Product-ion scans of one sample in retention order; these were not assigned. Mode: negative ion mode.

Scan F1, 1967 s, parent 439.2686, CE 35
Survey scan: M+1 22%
- 60-100%: 377.234
- 5-25%: 421.206; 395.071; 393.248; 351.237; 335.301; 319.333; 295.218; 269.172; 251.306; 218.973; 125.044
- 0-5%: 359.349; 337.197

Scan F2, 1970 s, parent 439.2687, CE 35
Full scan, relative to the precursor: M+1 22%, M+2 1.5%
- 60-100%: 377.333
- 25-60%: 421.319
- 5-25%: 403.244; 395.107; 337.256; 335.403; 295.191; 269.324; 251.281; 219.031; 125.077
- 0-5%: 393.465; 359.284; 351.203; 319.396; 287.161; 161.069; 151.035

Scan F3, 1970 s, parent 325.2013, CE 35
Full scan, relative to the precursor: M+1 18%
- 60-100%: 307.166
- 5-25%: 289.193

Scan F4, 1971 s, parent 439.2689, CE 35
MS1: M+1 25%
- 60-100%: 377.341
- 25-60%: 421.339; 218.922
- 5-25%: 393.292; 337.276; 295.346; 269.276; 251.182; 160.853; 125.091
- 0-5%: 395.308; 351.259; 319.311; 301.305; 151.021

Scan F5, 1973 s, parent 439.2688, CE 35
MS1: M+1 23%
- 60-100%: 377.259; 218.991
- 5-25%: 421.295; 394.823; 393.176; 351.292; 335.350; 295.258; 269.325; 251.248; 160.943; 125.107
- 0-5%: 319.385; 151.174

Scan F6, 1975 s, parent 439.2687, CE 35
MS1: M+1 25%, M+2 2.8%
- 60-100%: 218.942
- 25-60%: 377.308
- 5-25%: 421.290; 393.302; 319.263; 161.040; 125.007
- 0-5%: 395.418; 351.273; 295.315; 269.288; 251.282

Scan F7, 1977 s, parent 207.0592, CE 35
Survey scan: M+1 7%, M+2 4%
- 60-100%: 173.044
- 25-60%: 74.041
- 5-25%: 188.966; 161.045

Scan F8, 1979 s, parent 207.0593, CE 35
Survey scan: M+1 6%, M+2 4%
- 60-100%: 173.151
- 25-60%: 74.028
- 5-25%: 189.162; 161.055
- 0-5%: 163.164

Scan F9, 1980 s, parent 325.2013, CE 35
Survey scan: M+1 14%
- 60-100%: 307.215
- 25-60%: 289.279; 211.144; 197.222
- 5-25%: 267.301; 249.288; 237.261; 235.141; 193.183
- 0-5%: 271.216; 245.263; 231.255; 227.256; 223.245; 219.240; 213.161; 205.146; 183.109

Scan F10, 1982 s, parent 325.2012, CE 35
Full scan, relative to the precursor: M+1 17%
- 60-100%: 307.131
- 25-60%: 289.189; 237.209; 235.239; 211.171; 197.186
- 5-25%: 267.163; 249.164; 231.166; 227.225; 219.199; 213.175; 193.128; 183.125; 169.212
- 0-5%: 271.201; 223.171; 221.262; 205.105; 199.187; 181.135; 151.200

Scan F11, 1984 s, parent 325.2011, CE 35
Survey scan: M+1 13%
- 60-100%: 307.290; 197.141
- 25-60%: 289.172; 249.184; 235.281; 211.158
- 5-25%: 267.301; 245.294; 237.248; 231.235; 227.123; 219.213; 213.180; 205.199; 193.125; 183.208; 169.150
- 0-5%: 297.224; 281.234; 271.169; 263.292; 239.243; 223.241; 221.210; 177.176

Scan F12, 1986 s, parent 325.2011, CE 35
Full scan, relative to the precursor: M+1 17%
- 60-100%: 307.131; 197.134
- 25-60%: 289.185; 249.232; 237.241; 235.233; 211.156
- 5-25%: 281.202; 271.302; 267.233; 245.268; 231.284; 227.241; 223.245; 221.253; 219.256; 205.150; 199.154; 193.247; 183.121; 181.230; 177.132; 169.081
- 0-5%: 297.016; 263.225; 239.127; 213.218; 151.148

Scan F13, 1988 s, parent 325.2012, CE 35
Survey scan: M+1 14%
- 60-100%: 307.266; 197.115
- 25-60%: 289.320; 249.245; 235.227; 211.203
- 5-25%: 281.139; 271.100; 267.220; 237.221; 231.164; 227.266; 221.171; 213.251; 205.099; 199.135; 193.201; 183.091; 177.122
- 0-5%: 297.224; 263.107; 239.220; 223.233; 219.188; 209.267; 181.133

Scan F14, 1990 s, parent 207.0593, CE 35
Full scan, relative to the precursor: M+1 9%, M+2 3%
- 60-100%: 173.056
- 25-60%: 74.068
- 5-25%: 189.006; 163.183; 161.120

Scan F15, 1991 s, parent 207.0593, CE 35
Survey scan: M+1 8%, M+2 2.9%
- 60-100%: 173.159
- 25-60%: 74.082
- 5-25%: 189.109; 161.090

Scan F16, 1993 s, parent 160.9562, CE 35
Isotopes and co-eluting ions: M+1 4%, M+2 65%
- 60-100%: 124.978
- 5-25%: 131.032; 101.060
- 0-5%: 143.052; 99.004; 89.082; 59.008

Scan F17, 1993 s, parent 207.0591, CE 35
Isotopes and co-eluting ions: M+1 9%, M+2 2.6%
- 60-100%: 173.004
- 25-60%: 74.039
- 5-25%: 189.210; 163.058; 161.178
- 0-5%: 164.082

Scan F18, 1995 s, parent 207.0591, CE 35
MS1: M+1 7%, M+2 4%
- 60-100%: 173.159
- 25-60%: 74.001
- 5-25%: 189.137; 163.103; 160.948
- 0-5%: 134.008; 83.981

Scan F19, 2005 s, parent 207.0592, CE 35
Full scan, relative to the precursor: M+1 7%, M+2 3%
- 60-100%: 173.066
- 25-60%: 74.013
- 5-25%: 189.064; 161.028
- 0-5%: 163.117

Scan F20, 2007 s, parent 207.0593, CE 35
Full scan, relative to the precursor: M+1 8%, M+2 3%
- 60-100%: 173.006
- 25-60%: 74.046
- 5-25%: 189.107; 161.118
- 0-5%: 163.108; 83.981

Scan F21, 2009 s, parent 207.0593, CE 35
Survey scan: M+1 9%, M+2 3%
- 60-100%: 173.124
- 25-60%: 74.047
- 5-25%: 189.159; 161.146
- 0-5%: 163.029; 134.107

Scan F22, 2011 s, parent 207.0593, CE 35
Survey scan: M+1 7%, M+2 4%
- 60-100%: 173.079
- 25-60%: 73.969
- 5-25%: 189.095; 163.077; 161.061; 134.168
- 0-5%: 179.945

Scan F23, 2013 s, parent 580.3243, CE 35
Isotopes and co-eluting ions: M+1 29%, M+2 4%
- 60-100%: 520.125

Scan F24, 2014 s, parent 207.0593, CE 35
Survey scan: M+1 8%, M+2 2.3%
- 60-100%: 173.094
- 25-60%: 74.093
- 5-25%: 189.157; 163.134; 161.030

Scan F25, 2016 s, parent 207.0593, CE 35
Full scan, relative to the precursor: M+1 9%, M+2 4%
- 60-100%: 173.058
- 25-60%: 74.010
- 5-25%: 189.069; 161.105

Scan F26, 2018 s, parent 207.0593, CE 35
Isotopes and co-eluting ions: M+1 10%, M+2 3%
- 60-100%: 173.051
- 25-60%: 74.011
- 5-25%: 189.121; 161.128
- 0-5%: 163.136; 134.073

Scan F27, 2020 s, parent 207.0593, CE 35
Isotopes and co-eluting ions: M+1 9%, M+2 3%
- 60-100%: 173.155
- 5-25%: 189.092; 163.093; 161.048

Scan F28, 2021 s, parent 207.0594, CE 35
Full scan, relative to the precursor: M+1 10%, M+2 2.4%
- 60-100%: 173.056
- 25-60%: 74.052
- 5-25%: 189.120; 161.057
- 0-5%: 163.052; 83.973

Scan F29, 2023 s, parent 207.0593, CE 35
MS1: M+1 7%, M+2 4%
- 60-100%: 173.068
- 25-60%: 74.059
- 5-25%: 189.176; 161.010
- 0-5%: 163.076; 133.979

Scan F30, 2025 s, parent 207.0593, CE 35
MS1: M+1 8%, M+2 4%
- 60-100%: 173.035
- 25-60%: 74.054
- 5-25%: 189.051; 161.008

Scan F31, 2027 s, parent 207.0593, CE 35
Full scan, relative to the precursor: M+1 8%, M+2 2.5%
- 60-100%: 173.108
- 25-60%: 74.066
- 5-25%: 189.124; 163.058; 161.001

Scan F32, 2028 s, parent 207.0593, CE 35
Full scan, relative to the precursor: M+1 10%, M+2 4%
- 60-100%: 173.091
- 25-60%: 74.073
- 5-25%: 189.185; 161.082

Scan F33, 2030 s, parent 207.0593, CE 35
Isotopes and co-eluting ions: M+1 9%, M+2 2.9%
- 60-100%: 173.168
- 25-60%: 74.088
- 5-25%: 189.107; 161.060

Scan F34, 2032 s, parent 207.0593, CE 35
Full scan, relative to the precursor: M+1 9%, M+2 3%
- 60-100%: 173.152
- 25-60%: 73.966
- 5-25%: 189.136; 161.023

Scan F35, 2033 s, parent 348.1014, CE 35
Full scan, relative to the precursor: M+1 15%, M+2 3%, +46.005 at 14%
- 60-100%: 304.046; 207.035

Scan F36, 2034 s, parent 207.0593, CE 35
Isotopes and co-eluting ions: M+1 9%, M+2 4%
- 60-100%: 173.025
- 25-60%: 74.076
- 5-25%: 189.124; 161.124
- 0-5%: 163.189; 84.035

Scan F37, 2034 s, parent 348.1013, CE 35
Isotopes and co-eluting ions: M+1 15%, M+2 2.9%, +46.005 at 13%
- 60-100%: 304.081; 207.109

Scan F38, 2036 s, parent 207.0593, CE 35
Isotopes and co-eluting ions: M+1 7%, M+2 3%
- 60-100%: 173.129
- 25-60%: 73.981
- 5-25%: 189.145; 161.021
- 0-5%: 163.058

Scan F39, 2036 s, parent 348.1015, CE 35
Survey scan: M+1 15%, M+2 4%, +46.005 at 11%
- 60-100%: 304.020; 207.026

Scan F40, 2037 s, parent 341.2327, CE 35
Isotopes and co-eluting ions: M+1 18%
- 60-100%: 243.218; 225.129
- 25-60%: 291.248; 211.142; 193.189
- 5-25%: 323.324; 309.214; 305.233; 273.169; 253.158; 221.231; 185.219; 171.186
- 0-5%: 311.355; 272.067; 197.216

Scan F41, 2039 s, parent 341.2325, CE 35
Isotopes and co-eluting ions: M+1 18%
- 60-100%: 243.119; 225.193
- 25-60%: 291.217; 211.140; 193.142
- 5-25%: 323.222; 309.316; 305.188; 273.321; 253.162; 221.167; 171.176; 125.166
- 0-5%: 311.308; 197.242; 185.204

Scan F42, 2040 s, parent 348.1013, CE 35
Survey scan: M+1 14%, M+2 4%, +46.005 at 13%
- 60-100%: 304.060; 207.066

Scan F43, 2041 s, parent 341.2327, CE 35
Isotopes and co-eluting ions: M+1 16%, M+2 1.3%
- 60-100%: 243.184; 225.137
- 25-60%: 291.206; 211.138; 193.210
- 5-25%: 323.261; 305.253; 253.180; 221.115; 185.132; 171.126
- 0-5%: 311.157; 309.306; 273.285; 125.158

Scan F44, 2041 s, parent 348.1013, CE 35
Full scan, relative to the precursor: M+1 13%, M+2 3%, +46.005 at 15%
- 60-100%: 304.053; 207.068

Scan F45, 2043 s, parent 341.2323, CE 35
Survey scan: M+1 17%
- 60-100%: 243.223; 225.178
- 25-60%: 291.300; 211.185; 193.214
- 5-25%: 323.298; 309.253; 305.264; 273.282; 253.206; 221.062; 197.126; 171.195
- 0-5%: 325.356; 311.357; 203.156; 185.191; 125.067

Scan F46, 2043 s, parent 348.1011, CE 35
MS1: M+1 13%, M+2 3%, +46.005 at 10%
- 60-100%: 304.029; 207.041

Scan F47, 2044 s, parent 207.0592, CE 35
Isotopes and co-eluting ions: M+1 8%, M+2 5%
- 60-100%: 173.140
- 25-60%: 74.007
- 5-25%: 189.116; 163.163; 160.960

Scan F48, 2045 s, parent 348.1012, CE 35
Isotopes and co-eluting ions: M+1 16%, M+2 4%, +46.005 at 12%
- 60-100%: 304.040; 207.025

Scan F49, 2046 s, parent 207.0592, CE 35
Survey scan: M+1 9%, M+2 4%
- 60-100%: 173.188
- 25-60%: 74.051
- 5-25%: 189.174; 163.069; 161.045
- 0-5%: 134.152

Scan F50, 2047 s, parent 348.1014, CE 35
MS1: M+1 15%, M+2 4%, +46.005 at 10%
- 60-100%: 304.107; 207.044

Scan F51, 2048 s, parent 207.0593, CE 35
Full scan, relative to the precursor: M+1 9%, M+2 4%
- 60-100%: 173.046
- 25-60%: 73.992
- 5-25%: 189.105; 162.992
- 0-5%: 83.985

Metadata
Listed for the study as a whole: Jatropha curcas, blank sample
Acquired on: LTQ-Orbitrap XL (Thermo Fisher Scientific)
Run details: tissue: fruit; organism: Jatropha curcas; isolate: KDRI2022_SE15_JC0001
Project: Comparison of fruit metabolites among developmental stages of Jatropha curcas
